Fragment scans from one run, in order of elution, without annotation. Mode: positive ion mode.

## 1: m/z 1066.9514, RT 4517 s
large (over 30%): 1050.102; 1049.169; 793.796
medium (10 to 30%): 1048.270; 1024.033; 1031.228; 1025.232; 993.024; 1009.201
small (up to 10%): 1005.233; 737.635; 1050.884; 733.961; 936.952; 967.911; 1007.083; 1032.186; 881.116

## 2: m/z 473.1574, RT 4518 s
large (over 30%): 195.036; 237.083
medium (10 to 30%): 116.968
small (up to 10%): 417.219; 103.075; 361.158; 134.978; 100.112

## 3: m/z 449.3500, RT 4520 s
large (over 30%): 291.117; 290.180; 141.071; 431.388; 142.127; 289.158; 309.192
medium (10 to 30%): 85.107; 308.224; 99.076; 143.073
small (up to 10%): 307.324; 389.373; 413.374; 432.272; 433.180; 430.506; 391.386

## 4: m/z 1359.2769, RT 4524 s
large (over 30%): 1341.504
medium (10 to 30%): 1342.413; 1315.431; 1299.358; 1233.451
small (up to 10%): 1302.073; 1149.278; 1287.623; 1273.288; 1151.976; 1317.545; 1030.863; 1323.357; 1061.521; 1234.331; 1137.637; 981.236; 514.059

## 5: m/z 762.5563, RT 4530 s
large (over 30%): 184.073; 100.112
medium (10 to 30%): 495.265; 551.327
small (up to 10%): 125.000; 185.077; 439.204; 607.390

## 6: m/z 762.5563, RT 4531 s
large (over 30%): 663.500
medium (10 to 30%): 184.017; 744.814
small (up to 10%): 607.385; 745.783; 743.907

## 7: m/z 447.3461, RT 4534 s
large (over 30%): 289.042; 141.050; 307.140
medium (10 to 30%): 85.111; 99.087
small (up to 10%): 148.944

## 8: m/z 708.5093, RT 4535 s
large (over 30%): 551.327; 495.265; 607.390
small (up to 10%): 663.451; 184.073; 100.112; 439.203; 133.086

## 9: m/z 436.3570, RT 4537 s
large (over 30%): 391.246; 100.094
medium (10 to 30%): 418.337
small (up to 10%): 419.322; 337.260; 324.969; 322.782; 417.459; 392.112; 376.315

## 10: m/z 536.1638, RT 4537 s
large (over 30%): 299.062; 281.051; 149.045; 415.036; 417.857
medium (10 to 30%): 476.870; 344.976; 359.029; 221.084; 341.017; 167.055
small (up to 10%): 100.112; 223.063; 358.844; 320.919; 326.965; 239.095; 451.862

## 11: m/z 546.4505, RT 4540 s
large (over 30%): 447.314
medium (10 to 30%): 529.444; 528.521
small (up to 10%): 447.966; 527.551; 289.238; 411.280; 511.420; 483.349

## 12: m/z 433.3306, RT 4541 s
large (over 30%): 289.065; 275.097; 141.049; 127.048; 320.876; 85.088; 322.856
medium (10 to 30%): 293.140; 307.157; 415.333; 148.930
small (up to 10%): 274.200; 416.313; 321.824; 318.949; 414.451; 210.897; 323.891

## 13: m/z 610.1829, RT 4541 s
large (over 30%): 355.070; 221.084; 285.010
medium (10 to 30%): 299.062; 149.045; 281.051; 239.095; 400.984; 415.036
small (up to 10%): 100.112; 418.995; 266.999; 283.264; 344.977; 167.055; 225.043; 489.056

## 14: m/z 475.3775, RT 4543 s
large (over 30%): 419.227; 457.356
medium (10 to 30%): 289.072; 303.220; 141.098; 317.255; 335.248; 155.115; 238.061; 458.397; 321.297; 169.168; 307.187; 239.110
small (up to 10%): 237.124; 363.175; 417.317; 415.305

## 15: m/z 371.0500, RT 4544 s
large (over 30%): 259.134; 355.109; 328.997; 353.218; 241.090
medium (10 to 30%): 195.031; 146.997; 129.041; 311.217; 294.974
small (up to 10%): 100.075; 354.271; 106.105; 111.039; 325.317; 260.055; 329.951; 268.265

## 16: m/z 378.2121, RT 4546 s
large (over 30%): 360.386; 361.357
medium (10 to 30%): 100.081; 318.349; 336.236; 342.279; 97.075; 113.143; 315.279; 99.056; 343.224
small (up to 10%): 333.186; 123.022; 319.223; 141.147; 320.341; 262.022; 115.073

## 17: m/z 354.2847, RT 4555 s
large (over 30%): 103.091; 175.097; 337.265

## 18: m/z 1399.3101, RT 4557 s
large (over 30%): 1382.398
medium (10 to 30%): 1381.474; 523.600; 367.966; 379.263; 1157.325; 815.840
small (up to 10%): 951.311; 345.226; 1244.231; 838.045; 709.869; 1300.395; 474.096; 781.876; 818.206; 1214.227; 695.887

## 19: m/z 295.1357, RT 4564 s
large (over 30%): 277.173; 237.073
medium (10 to 30%): 235.080; 259.231
small (up to 10%): 149.063; 123.066; 278.104; 177.170; 253.199; 249.114; 221.094; 179.098; 137.073; 109.126; 239.163; 207.062; 267.213; 193.219

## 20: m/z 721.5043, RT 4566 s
large (over 30%): 184.073
medium (10 to 30%): 100.112; 185.076
small (up to 10%): 125.000; 509.567; 386.455; 389.118; 641.802; 158.176; 606.648; 574.697; 319.224; 368.767; 319.856; 295.179; 314.225

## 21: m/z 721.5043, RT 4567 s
large (over 30%): 703.694; 661.469
medium (10 to 30%): 676.756; 702.886; 184.090; 704.609; 686.800; 663.703; 665.518; 647.513; 685.753; 633.668; 591.576; 664.558; 677.736
small (up to 10%): 185.106; 578.142; 575.638

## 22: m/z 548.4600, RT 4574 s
large (over 30%): 530.432; 531.442; 449.428
medium (10 to 30%): 488.279; 448.424; 475.078; 305.105; 529.586; 513.403; 418.406; 503.386; 306.058; 512.511
small (up to 10%): 490.381; 485.348; 417.805; 489.233; 467.123

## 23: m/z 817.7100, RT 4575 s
large (over 30%): 184.006; 799.807
medium (10 to 30%): 184.965
small (up to 10%): 800.763; 185.908; 799.033; 759.682; 757.895; 781.710; 782.658; 771.749; 775.778; 729.623; 629.479

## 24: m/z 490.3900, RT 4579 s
large (over 30%): 391.209; 472.364; 445.335; 473.296
medium (10 to 30%): 430.188; 373.278; 432.303; 427.152; 402.046; 455.204; 454.325
small (up to 10%): 403.023; 395.235; 444.410; 360.115; 481.765; 416.285; 123.099

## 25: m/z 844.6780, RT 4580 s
large (over 30%): 183.998
medium (10 to 30%): 826.753; 827.743
small (up to 10%): 547.592; 184.947; 784.862; 599.544; 573.613; 703.772; 659.816; 549.696; 809.711

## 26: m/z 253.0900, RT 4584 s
large (over 30%): 210.946; 235.132
medium (10 to 30%): 193.031; 195.014; 217.150
small (up to 10%): 168.909; 207.212; 151.050; 177.134; 141.098; 179.154; 139.101; 153.077

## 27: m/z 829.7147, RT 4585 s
large (over 30%): 183.951; 811.887
medium (10 to 30%): 811.166; 769.691
small (up to 10%): 688.673; 812.833; 573.535; 794.696; 771.754; 783.804; 755.784; 767.818; 772.887; 753.400; 601.611; 775.665; 813.529; 807.013

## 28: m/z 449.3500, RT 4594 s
large (over 30%): 291.089; 290.108; 141.029; 431.414; 142.060; 289.091; 309.133
medium (10 to 30%): 308.161; 85.082; 99.121; 143.029; 86.077; 100.108; 389.274
small (up to 10%): 391.374; 413.373; 432.282; 307.240

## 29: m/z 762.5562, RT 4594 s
large (over 30%): 100.112; 184.073
medium (10 to 30%): 551.328; 607.390
small (up to 10%): 495.266; 185.077; 663.450

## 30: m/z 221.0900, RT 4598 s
large (over 30%): 118.984; 221.087; 161.031
medium (10 to 30%): 179.041; 104.968
small (up to 10%): 116.968; 102.952; 132.999; 90.952; 136.994

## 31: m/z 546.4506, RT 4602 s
large (over 30%): 447.311
medium (10 to 30%): 529.455
small (up to 10%): 528.468; 448.295

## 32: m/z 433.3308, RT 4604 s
large (over 30%): 275.140; 289.149; 141.035; 127.084; 320.928; 322.895; 85.121; 293.166
medium (10 to 30%): 307.192; 415.339; 149.066; 99.106
small (up to 10%): 416.335; 210.942; 319.008; 414.443; 373.316; 208.994

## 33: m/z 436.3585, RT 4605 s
large (over 30%): 391.241; 100.097
medium (10 to 30%): 418.365
small (up to 10%): 419.382; 417.379; 324.960; 322.709; 323.909; 337.358; 376.197; 401.260; 400.384

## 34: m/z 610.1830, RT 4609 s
large (over 30%): 355.070; 285.010
medium (10 to 30%): 221.084; 299.062; 149.045; 281.051; 239.095; 400.984; 100.112
small (up to 10%): 415.036; 266.999; 418.996; 283.263; 344.976; 167.056; 225.043; 147.066

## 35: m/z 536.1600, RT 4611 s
large (over 30%): 299.062; 281.051; 415.037; 476.870; 149.045
medium (10 to 30%): 417.857; 344.976; 359.029; 221.084; 341.018; 100.112; 223.063; 167.055
small (up to 10%): 320.920; 503.107; 358.844; 451.862; 302.909

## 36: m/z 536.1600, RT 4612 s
large (over 30%): 519.115; 503.129
medium (10 to 30%): 281.043
small (up to 10%): 517.687; 476.747

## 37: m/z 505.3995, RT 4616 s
large (over 30%): 487.419
medium (10 to 30%): 445.385; 488.345; 469.702; 447.405
small (up to 10%): 429.246; 496.971; 460.506; 448.960; 470.561; 489.253; 421.669; 221.223; 283.139; 207.169; 175.139; 406.441; 279.210

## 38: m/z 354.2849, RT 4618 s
large (over 30%): 103.086; 175.055; 337.243

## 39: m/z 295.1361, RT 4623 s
large (over 30%): 277.141; 237.024
medium (10 to 30%): 235.081
small (up to 10%): 259.255; 253.150; 249.212; 149.075; 123.050; 221.035; 238.006; 278.187; 137.083; 267.323; 177.126; 207.185; 179.144; 159.065; 231.201

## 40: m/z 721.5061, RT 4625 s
large (over 30%): 703.616; 661.560
medium (10 to 30%): 183.967; 676.773; 663.532
small (up to 10%): 704.685; 501.336; 633.559; 675.608; 591.390; 685.997; 647.452; 586.430; 575.763; 617.418; 609.613; 491.322; 603.764

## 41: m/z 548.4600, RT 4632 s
large (over 30%): 100.112
medium (10 to 30%): 101.116
small (up to 10%): 123.081; 305.136; 123.117; 97.065; 306.140; 135.117; 109.101; 256.800; 308.208; 102.118; 97.100; 389.103; 443.817

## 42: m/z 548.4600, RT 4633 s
large (over 30%): 530.373; 449.357; 531.374
medium (10 to 30%): 448.436; 418.320; 488.404; 490.392; 493.347; 513.363; 305.178; 503.345
small (up to 10%): 306.067; 485.307; 474.650; 475.483; 512.443; 504.442; 489.266

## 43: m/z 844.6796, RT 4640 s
large (over 30%): 184.025
medium (10 to 30%): 826.885
small (up to 10%): 827.835; 826.202; 184.952; 785.042; 703.805; 809.798; 573.757; 808.901; 786.684

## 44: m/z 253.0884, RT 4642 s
large (over 30%): 211.017; 235.173
medium (10 to 30%): 195.075; 193.141; 217.170
small (up to 10%): 207.137; 197.137; 168.912; 123.143; 151.081; 236.218; 196.146; 177.044; 225.186; 137.136

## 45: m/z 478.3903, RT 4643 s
large (over 30%): 433.340
medium (10 to 30%): 460.401
small (up to 10%): 461.383; 100.037; 443.465; 420.296; 418.358; 379.372

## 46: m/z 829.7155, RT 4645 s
large (over 30%): 183.984; 811.837
medium (10 to 30%): 769.570; 812.723
small (up to 10%): 688.686; 811.079; 771.679; 770.742; 699.777; 785.530; 667.701; 786.679; 731.745; 798.604; 756.215

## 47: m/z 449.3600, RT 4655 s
large (over 30%): 291.190; 290.130; 141.068; 431.348; 142.054; 289.116; 309.162
medium (10 to 30%): 99.105; 308.247; 143.167; 389.282; 432.424; 86.051
small (up to 10%): 391.275; 307.239; 433.101; 151.070; 123.082

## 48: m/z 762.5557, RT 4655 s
large (over 30%): 100.112; 184.073
medium (10 to 30%): 551.328; 607.391
small (up to 10%): 495.266; 185.077; 663.453; 125.000

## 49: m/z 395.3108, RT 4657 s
large (over 30%): 377.318
medium (10 to 30%): 335.255; 359.282; 378.341
small (up to 10%): 151.156; 109.145; 193.115; 349.282; 307.236; 337.289; 179.101; 165.085; 353.312; 123.098; 233.279; 333.335; 137.108; 191.234

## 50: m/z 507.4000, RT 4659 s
large (over 30%): 462.438; 489.440
medium (10 to 30%): 461.341; 490.532; 447.488
small (up to 10%): 448.441; 449.354; 463.441; 151.136; 445.391; 472.417; 431.287

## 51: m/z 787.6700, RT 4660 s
large (over 30%): 183.967; 769.675
small (up to 10%): 770.564; 727.756; 729.578; 184.929; 752.900; 583.342; 657.502; 751.820; 725.843

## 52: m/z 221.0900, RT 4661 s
large (over 30%): 221.088; 118.984
medium (10 to 30%): 161.031
small (up to 10%): 179.041; 104.968; 116.968; 132.999; 102.952; 136.994; 90.952

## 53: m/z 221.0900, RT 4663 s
large (over 30%): 203.069; 161.061
medium (10 to 30%): 179.180; 163.062; 165.130; 175.098; 193.049
small (up to 10%): 185.085; 121.108; 177.120; 122.107; 204.066; 149.088; 164.102; 147.138; 137.006; 151.045; 125.019

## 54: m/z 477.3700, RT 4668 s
large (over 30%): 459.389; 460.321
medium (10 to 30%): 419.284; 417.230
small (up to 10%): 151.072; 403.276; 421.389; 420.380; 441.500; 433.408; 418.511; 347.316; 442.191; 389.302; 435.312; 329.247; 295.200; 251.273

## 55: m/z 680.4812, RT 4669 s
large (over 30%): 662.499
medium (10 to 30%): 624.472; 663.539
small (up to 10%): 622.505; 620.455; 617.635; 623.621; 645.470; 606.454; 563.558; 635.622; 608.468; 604.387; 568.521; 407.293; 605.515; 618.552; 599.392

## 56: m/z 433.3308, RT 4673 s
large (over 30%): 275.083; 289.092; 127.065; 141.033; 320.914; 322.881; 85.098
medium (10 to 30%): 293.141; 307.145; 415.309; 148.961; 99.064
small (up to 10%): 318.914; 416.216; 210.937; 375.164; 208.884; 321.972

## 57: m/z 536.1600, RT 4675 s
large (over 30%): 299.062; 281.051; 415.037; 476.870; 149.045
medium (10 to 30%): 417.857; 359.029; 344.976; 221.084; 503.107; 341.018; 223.063
small (up to 10%): 167.055; 320.919; 100.112; 358.844; 239.095; 451.862

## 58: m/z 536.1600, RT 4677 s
large (over 30%): 519.111; 503.134
medium (10 to 30%): 281.046
small (up to 10%): 517.525; 476.804

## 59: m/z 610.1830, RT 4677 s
large (over 30%): 355.070; 285.010; 221.084
medium (10 to 30%): 299.061; 149.045; 281.051; 239.094; 400.984
small (up to 10%): 415.037; 418.995; 283.263; 100.112; 344.977; 266.999; 167.055; 225.043

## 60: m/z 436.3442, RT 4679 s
large (over 30%): 391.247; 100.102
medium (10 to 30%): 418.354
small (up to 10%): 419.372; 325.024; 417.458; 322.917; 376.290; 401.264; 337.332

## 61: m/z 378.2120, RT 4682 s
large (over 30%): 360.267; 361.212
medium (10 to 30%): 318.254; 343.216; 99.063; 324.998; 359.350; 342.198; 97.084; 123.131; 278.981; 113.095; 336.137
small (up to 10%): 111.146; 334.358; 320.265; 321.222; 315.277

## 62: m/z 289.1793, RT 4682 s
large (over 30%): 172.971; 174.914; 106.086; 228.204
medium (10 to 30%): 229.034; 107.089; 116.909; 144.941
small (up to 10%): 224.966; 271.204; 162.973; 227.201; 174.945; 271.166; 179.073; 177.067; 271.242; 125.000

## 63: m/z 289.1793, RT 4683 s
large (over 30%): 271.132; 106.132; 229.114; 272.104; 107.141
medium (10 to 30%): 247.154; 253.205; 230.067; 88.097; 163.180; 227.247; 225.108; 205.191; 243.271; 135.152
small (up to 10%): 165.121; 179.151; 231.095

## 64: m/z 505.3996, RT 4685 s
large (over 30%): 487.439
medium (10 to 30%): 445.476; 488.487; 497.198; 447.284
small (up to 10%): 460.495; 443.325; 495.866; 461.175; 429.370; 305.369; 403.411; 253.246; 459.685; 307.352; 160.104; 353.265; 179.087

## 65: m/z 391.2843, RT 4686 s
large (over 30%): 148.965; 279.099; 113.077
medium (10 to 30%): 260.993; 166.984; 373.225
small (up to 10%): 374.206; 333.275; 233.190

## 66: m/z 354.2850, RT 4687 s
large (over 30%): 103.058; 175.090
medium (10 to 30%): 337.239

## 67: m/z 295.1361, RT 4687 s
large (over 30%): 237.043; 277.161
medium (10 to 30%): 259.194; 235.163
small (up to 10%): 123.124; 278.026; 149.136; 249.176; 179.118; 137.113; 253.135; 267.255; 221.100; 157.042; 276.307; 207.100; 238.068; 177.137

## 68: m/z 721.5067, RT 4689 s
large (over 30%): 184.073
medium (10 to 30%): 185.078
small (up to 10%): 100.112; 394.365; 361.389; 400.493; 114.899; 185.058; 140.814; 200.170; 266.215; 142.870

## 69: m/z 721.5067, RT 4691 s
large (over 30%): 703.601; 661.513; 184.087
medium (10 to 30%): 704.686; 185.093; 702.774; 663.561; 675.919; 578.677; 591.407; 685.740; 665.517; 589.555; 627.722; 623.676; 529.530; 421.399; 647.595

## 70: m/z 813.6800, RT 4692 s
large (over 30%): 183.959
medium (10 to 30%): 795.737; 628.655
small (up to 10%): 795.076; 184.781; 755.677; 796.646

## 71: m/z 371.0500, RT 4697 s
large (over 30%): 259.129; 355.078; 328.983; 353.177; 241.081
medium (10 to 30%): 128.978; 147.072; 195.055; 352.234; 311.095
small (up to 10%): 354.273; 294.956; 313.144; 268.302; 111.076; 239.252; 326.339; 325.210

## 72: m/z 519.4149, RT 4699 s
large (over 30%): 501.446; 519.422
medium (10 to 30%): 502.366; 461.376; 459.355; 500.595; 420.312; 503.155; 474.297
small (up to 10%): 431.357; 443.327; 281.015; 473.398; 151.131; 319.297; 483.424; 445.469; 447.351

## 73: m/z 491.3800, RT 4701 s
large (over 30%): 473.346
medium (10 to 30%): 474.257; 431.325; 482.823; 435.228; 403.189; 433.230; 392.338
small (up to 10%): 455.400; 446.496; 333.119; 417.369; 391.343; 445.321; 415.336; 361.270; 419.257; 483.516

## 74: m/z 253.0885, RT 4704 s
large (over 30%): 211.001; 235.152
medium (10 to 30%): 195.055; 192.999
small (up to 10%): 217.201; 168.997; 207.129; 197.113; 236.151; 225.174; 123.088; 177.130; 179.054; 189.191; 139.081

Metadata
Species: Mus musculus
Instrument: LTQ Orbitrap Velos
Time: 2 days
Material: lung
Method: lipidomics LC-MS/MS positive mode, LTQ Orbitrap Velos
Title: Mouse lung lipidome response to a wild type infectious clone of H7N9 Influenza virus and mutants
Keywords: omics, lipidomics, H7N9
